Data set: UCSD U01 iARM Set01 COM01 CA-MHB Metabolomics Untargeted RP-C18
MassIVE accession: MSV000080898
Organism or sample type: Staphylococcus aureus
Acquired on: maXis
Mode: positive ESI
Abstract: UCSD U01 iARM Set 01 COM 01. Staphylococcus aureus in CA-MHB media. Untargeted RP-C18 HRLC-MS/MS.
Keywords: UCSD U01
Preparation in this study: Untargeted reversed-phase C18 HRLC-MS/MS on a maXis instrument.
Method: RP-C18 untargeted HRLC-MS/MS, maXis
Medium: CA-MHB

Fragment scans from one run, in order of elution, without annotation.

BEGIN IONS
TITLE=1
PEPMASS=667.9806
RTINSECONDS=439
117.0970 999
233.1759 711
175.1357 601
622.0301 476
END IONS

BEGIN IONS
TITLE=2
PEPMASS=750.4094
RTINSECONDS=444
709.3820 999
710.3881 517
711.3796 412
712.3794 176
713.3895 47
711.3116 41
711.2219 36
END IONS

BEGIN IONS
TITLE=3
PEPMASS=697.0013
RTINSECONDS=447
117.0960 999
175.1352 641
233.1780 570
186.1310 238
215.1490 218
447.2965 158
END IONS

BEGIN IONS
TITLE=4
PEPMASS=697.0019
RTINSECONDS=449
117.0957 999
118.1011 444
175.1364 404
505.3346 356
186.1280 316
389.2684 244
233.1793 231
255.1591 193
END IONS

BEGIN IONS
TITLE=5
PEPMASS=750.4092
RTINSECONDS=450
709.3796 999
710.3857 548
711.3813 433
712.3776 138
711.2910 24
END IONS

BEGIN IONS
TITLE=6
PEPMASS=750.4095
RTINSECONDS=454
709.3814 999
711.3810 486
710.3848 456
712.3789 132
693.3409 26
709.2562 24
709.2179 24
END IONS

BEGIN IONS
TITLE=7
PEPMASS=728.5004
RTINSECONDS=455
728.5012 999
117.0964 36
175.1346 34
685.4363 23
233.1772 21
686.4376 15
389.2548 15
244.1698 13
447.2937 12
END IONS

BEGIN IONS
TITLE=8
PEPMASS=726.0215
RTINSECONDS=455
117.0958 999
233.1768 383
175.1377 336
186.1265 239
685.4314 229
291.2209 165
115.0821 162
389.2551 133
429.2843 131
215.1520 128
255.1603 128
292.2224 122
END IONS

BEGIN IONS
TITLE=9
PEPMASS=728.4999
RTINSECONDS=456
728.5017 999
117.0955 58
233.1763 29
685.4345 20
175.1372 18
186.1290 16
215.1501 13
389.2488 11
313.2019 10
176.1400 9
99.0868 9
115.0787 9
81.0376 8
726.4979 8
118.0992 8
429.2862 7
END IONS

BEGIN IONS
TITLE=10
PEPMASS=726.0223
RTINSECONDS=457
117.0963 999
175.1373 604
186.1319 264
233.1813 263
331.2100 181
389.2534 148
429.2896 134
157.1074 121
685.4259 111
118.1001 92
291.2203 91
234.1818 90
559.3727 88
END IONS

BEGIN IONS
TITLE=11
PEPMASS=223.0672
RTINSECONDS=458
209.0156 999
207.0370 751
191.0034 490
169.0372 169
210.0134 154
192.0081 109
211.0130 98
151.0290 82
73.0556 65
END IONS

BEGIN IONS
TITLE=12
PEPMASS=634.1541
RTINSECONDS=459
634.1541 999
357.0713 501
358.0711 425
356.0729 308
301.0646 263
225.0652 237
300.0655 227
223.0675 198
224.0668 175
287.0114 175
359.0669 150
299.0662 142
361.0305 141
355.0721 135
285.0121 117
362.0293 115
286.0100 113
288.0125 107
227.0453 97
374.1044 96
302.0621 85
373.1033 83
226.0648 80
226.0459 67
431.0863 67
432.0903 64
375.0984 52
371.1029 47
360.0360 47
283.0539 45
360.0709 45
631.4130 41
149.0482 40
167.0615 40
298.0833 38
73.0538 36
END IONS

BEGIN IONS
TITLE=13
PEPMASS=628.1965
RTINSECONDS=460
355.0727 999
223.0674 624
299.0644 550
285.0123 420
356.0733 321
359.0320 268
225.0468 267
371.1032 220
357.0706 168
300.0657 129
281.0550 117
297.0850 109
286.0125 102
224.0682 93
73.0531 92
301.0649 86
167.0598 86
429.0901 78
91.0629 76
372.1055 72
360.0312 70
373.0843 68
267.0017 63
341.0190 56
149.0487 55
287.0100 50
303.0236 49
361.0293 48
430.0940 41
226.0481 39
358.0716 35
445.1209 33
207.0338 31
282.0573 30
625.0396 21
431.0900 21
END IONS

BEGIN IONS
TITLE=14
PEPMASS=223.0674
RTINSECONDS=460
209.0157 999
191.0053 568
207.0382 552
211.0112 248
210.0141 213
151.0277 203
167.0605 156
END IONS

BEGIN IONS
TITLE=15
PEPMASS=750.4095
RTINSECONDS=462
709.3809 999
710.3840 538
711.3788 502
712.3840 155
713.3865 30
747.4818 26
END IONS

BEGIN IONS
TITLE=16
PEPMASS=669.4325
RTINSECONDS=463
669.4324 999
646.4355 43
87.0499 43
646.9339 38
667.8185 34
203.1319 30
227.1285 26
667.4388 24
END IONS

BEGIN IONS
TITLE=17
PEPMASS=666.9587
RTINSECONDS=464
87.0496 999
203.1320 718
117.0952 636
417.2469 623
646.4306 610
649.4068 489
551.3307 450
646.9253 424
311.2962 355
136.0651 342
233.1777 333
END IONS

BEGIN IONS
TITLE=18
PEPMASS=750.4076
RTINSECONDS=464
709.3823 999
711.3817 481
710.3852 464
712.3862 193
175.1378 79
747.4922 30
233.1830 30
669.4270 30
END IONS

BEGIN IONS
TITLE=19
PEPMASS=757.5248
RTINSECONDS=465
757.5227 999
175.1385 63
117.0960 59
233.1752 31
713.3839 27
186.1294 26
371.2449 20
291.2159 19
712.3808 16
313.1999 15
157.1090 14
118.1004 14
429.2881 14
END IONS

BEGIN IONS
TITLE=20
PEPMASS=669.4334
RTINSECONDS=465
669.4315 999
87.0501 85
646.4353 65
667.7870 58
646.9363 45
117.0954 34
175.1374 32
475.2870 30
END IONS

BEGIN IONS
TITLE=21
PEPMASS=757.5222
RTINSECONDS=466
757.5200 999
117.0958 88
175.1370 52
186.1296 27
233.1761 25
487.3297 17
389.2530 16
291.2188 14
713.3889 12
371.2485 11
313.1967 11
255.1591 10
331.2149 10
157.1095 10
99.0869 10
545.3669 9
563.3711 9
115.0794 8
429.2851 8
603.4032 8
END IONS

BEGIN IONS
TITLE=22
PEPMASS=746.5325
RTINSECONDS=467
709.3808 999
117.0962 812
175.1375 620
233.1777 277
710.3830 265
291.2191 145
313.1991 128
115.0801 113
744.8644 99
371.2435 96
177.0966 89
176.1385 82
81.0377 77
157.1268 73
487.3270 67
709.2495 66
447.2898 62
506.3375 55
END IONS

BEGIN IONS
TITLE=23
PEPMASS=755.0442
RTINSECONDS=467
711.3832 999
710.3854 490
117.0959 451
712.3823 419
175.1370 359
186.1294 176
233.1740 162
115.0791 102
713.3871 98
447.2933 97
215.1487 94
313.2007 89
101.1028 89
81.0361 81
429.2884 73
505.3337 71
99.0872 62
621.4090 60
234.1820 56
END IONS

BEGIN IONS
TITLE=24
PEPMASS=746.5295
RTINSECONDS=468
709.3820 999
117.0943 577
175.1368 400
710.3862 282
119.0901 246
291.2206 181
233.1798 179
447.2870 105
118.0982 99
115.0814 96
621.4142 93
313.2001 85
331.2123 83
355.0758 81
157.1062 80
505.3421 73
389.2583 72
563.3790 72
711.3817 70
87.0507 64
699.3754 62
255.1587 61
429.2759 61
719.4895 61
195.0069 60
303.1824 57
99.0857 57
603.4058 56
709.2902 56
371.2446 55
561.3539 54
END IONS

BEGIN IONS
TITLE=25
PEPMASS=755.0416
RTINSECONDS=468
711.3823 999
117.0966 642
710.3874 593
712.3844 529
233.1791 385
175.1369 348
186.1285 280
157.1078 153
215.1489 139
679.4581 127
255.1569 111
118.1000 107
713.3781 104
389.2541 102
291.2205 95
621.4194 94
115.0800 77
505.3404 77
197.1191 69
313.2049 65
331.2263 62
END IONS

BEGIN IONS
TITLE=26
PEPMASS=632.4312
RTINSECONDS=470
632.4324 999
356.0728 158
357.0692 123
223.0674 122
355.0705 83
299.0622 79
224.0677 64
285.0128 63
157.1258 58
300.0665 57
358.0717 45
286.0120 41
373.1033 37
301.0603 35
360.0287 34
225.0435 32
287.0112 27
215.1732 27
372.1076 26
487.3226 26
END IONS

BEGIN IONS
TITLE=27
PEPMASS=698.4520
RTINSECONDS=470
698.4528 999
87.0509 80
203.1322 48
675.4532 46
200.1237 30
119.0906 28
END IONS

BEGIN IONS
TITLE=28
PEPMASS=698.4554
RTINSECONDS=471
698.4525 999
87.0495 138
675.9538 45
675.4506 38
676.4551 25
END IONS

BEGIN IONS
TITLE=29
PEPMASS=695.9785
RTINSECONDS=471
87.0508 999
693.4631 223
676.4618 187
675.4647 172
203.1330 137
END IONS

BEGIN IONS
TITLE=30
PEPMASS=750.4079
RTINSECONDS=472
709.3817 999
711.3839 479
710.3820 384
117.0954 110
712.3854 106
115.0802 61
175.1383 59
389.2496 44
709.2824 31
447.2988 25
END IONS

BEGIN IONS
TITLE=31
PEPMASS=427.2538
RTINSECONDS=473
213.0102 999
427.2542 917
229.0069 887
197.0156 845
198.9952 648
194.9992 599
265.0762 558
214.9887 497
179.0045 396
281.0711 324
164.9908 290
247.0138 290
180.9860 284
196.9808 257
210.9955 253
182.9996 217
198.0178 171
233.0013 165
199.9945 148
231.0086 136
247.0672 133
266.0773 129
279.0955 127
263.0624 126
230.0031 120
282.0726 120
215.9921 111
217.0025 110
347.1529 110
196.0003 110
214.0112 103
345.1785 85
295.0921 83
200.9934 76
424.4562 71
211.9949 63
END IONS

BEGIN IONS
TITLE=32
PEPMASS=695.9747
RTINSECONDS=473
87.0494 999
675.4607 514
676.4581 258
693.4524 256
115.0819 222
233.1786 210
END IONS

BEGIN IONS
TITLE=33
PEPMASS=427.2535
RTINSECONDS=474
197.0154 999
427.2528 936
213.0106 913
229.0043 895
198.9953 744
214.9913 672
194.9998 666
265.0789 540
281.0712 474
179.0048 457
180.9844 376
164.9897 369
247.0159 364
210.9953 333
233.0013 265
196.9795 264
217.0049 217
214.0110 205
198.0157 203
247.0656 188
230.0061 178
182.9997 168
279.0917 160
231.0198 132
263.0608 119
199.9940 111
266.0773 109
215.9910 107
282.0752 106
180.0050 103
230.9866 98
297.0644 96
195.9997 91
181.9825 84
280.0935 82
295.0904 77
END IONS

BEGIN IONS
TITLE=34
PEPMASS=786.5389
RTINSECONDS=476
786.5414 999
117.0965 67
175.1370 35
186.1296 34
233.1784 23
313.2028 14
157.1097 13
784.5652 13
END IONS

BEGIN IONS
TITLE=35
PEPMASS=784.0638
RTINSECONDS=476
117.0961 999
175.1386 341
233.1765 285
291.2202 268
215.1554 172
87.0505 149
244.1738 147
255.1602 143
186.1255 141
563.3771 141
END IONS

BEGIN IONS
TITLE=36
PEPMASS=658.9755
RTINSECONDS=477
157.1262 999
177.1242 303
233.1776 300
429.2903 269
END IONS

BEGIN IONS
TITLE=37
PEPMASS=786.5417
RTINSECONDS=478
786.5431 999
117.0950 83
175.1383 34
291.2181 30
215.1469 24
233.1762 23
186.1293 18
157.1101 15
81.0373 15
313.2038 15
429.2835 11
115.0825 9
371.2465 8
END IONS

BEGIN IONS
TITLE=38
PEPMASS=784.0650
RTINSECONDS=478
175.1379 999
117.0949 962
215.1503 448
313.1981 370
233.1769 346
186.1282 303
429.2866 257
561.3611 173
244.1690 171
END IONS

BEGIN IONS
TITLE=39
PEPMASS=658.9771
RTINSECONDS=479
157.1266 999
99.0861 475
485.3239 306
END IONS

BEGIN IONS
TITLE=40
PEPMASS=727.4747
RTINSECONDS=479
727.4741 999
87.0505 116
704.9683 51
704.4720 37
203.1328 36
200.1281 25
685.4371 24
END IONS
